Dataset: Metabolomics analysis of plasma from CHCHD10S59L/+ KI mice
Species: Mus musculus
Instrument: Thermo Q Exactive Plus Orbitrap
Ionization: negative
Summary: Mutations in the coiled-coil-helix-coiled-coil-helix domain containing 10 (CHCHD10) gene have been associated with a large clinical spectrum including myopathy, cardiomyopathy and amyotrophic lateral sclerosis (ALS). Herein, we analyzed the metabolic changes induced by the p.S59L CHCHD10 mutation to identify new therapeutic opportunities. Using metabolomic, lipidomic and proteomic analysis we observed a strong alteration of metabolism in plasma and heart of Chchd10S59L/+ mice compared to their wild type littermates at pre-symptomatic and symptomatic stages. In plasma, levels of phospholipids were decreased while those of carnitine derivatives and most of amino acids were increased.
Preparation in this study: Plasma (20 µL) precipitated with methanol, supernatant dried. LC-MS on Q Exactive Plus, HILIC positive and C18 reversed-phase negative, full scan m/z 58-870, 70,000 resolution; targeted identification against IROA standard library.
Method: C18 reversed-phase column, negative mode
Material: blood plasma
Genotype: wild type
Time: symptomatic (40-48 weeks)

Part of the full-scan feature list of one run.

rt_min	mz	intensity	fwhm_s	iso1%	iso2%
14.14	705.419	1.7e5	5	-	-
14.15	501.179	3.2e5	2	16	-
14.15	572.293	2.3e5	20	-	-
14.15	575.183	1.8e5	3	-	-
14.15	480.310	3.5e5	4	29	-
14.16	401.291	4.6e5	2	30	-
14.17	299.260	8.6e5	3	19	-
14.17	704.416	4.1e5	5	-	-
14.17	594.340	2.1e5	10	29	-
14.17	455.212	2.1e5	2	27	-
14.17	407.248	2.0e5	9	-	-
14.17	461.202	1.6e5	4	31	-
14.17	419.317	6.9e5	3	34	-
14.17	690.436	2.4e5	5	62	-
14.17	377.164	1.8e5	3	-	-
14.17	478.182	1.9e5	4	-	-
14.17	559.474	1.9e5	2	48	-
14.17	552.187	1.7e5	3	-	-
14.18	649.444	3.3e5	2	46	-
14.18	643.426	2.5e5	2	39	-
14.18	581.456	2.4e5	2	37	-
14.18	580.363	2.0e5	9	-	-
14.18	429.160	1.8e5	2	36	-
14.18	424.156	1.7e5	3	-	-
14.18	483.196	9.1e5	3	22	-
14.18	325.239	3.6e5	3	26	-
14.18	717.431	1.8e5	2	45	-
14.18	711.414	1.8e5	2	57	-
14.19	526.352	9.0e5	12	29	-
14.19	477.179	8.0e5	3	-	-
14.19	551.184	5.7e5	3	-	-
14.19	545.167	4.3e5	4	26	-
14.19	613.154	3.2e5	4	44	-
14.19	619.171	3.0e5	4	25	-
14.19	466.167	2.8e5	4	-	-
14.19	100.932	2.4e5	3	-	-
14.19	687.158	1.9e5	3	33	-
14.19	331.123	2.3e5	11	-	-
14.19	681.142	1.8e5	5	-	-
14.19	393.214	1.7e5	4	-	-
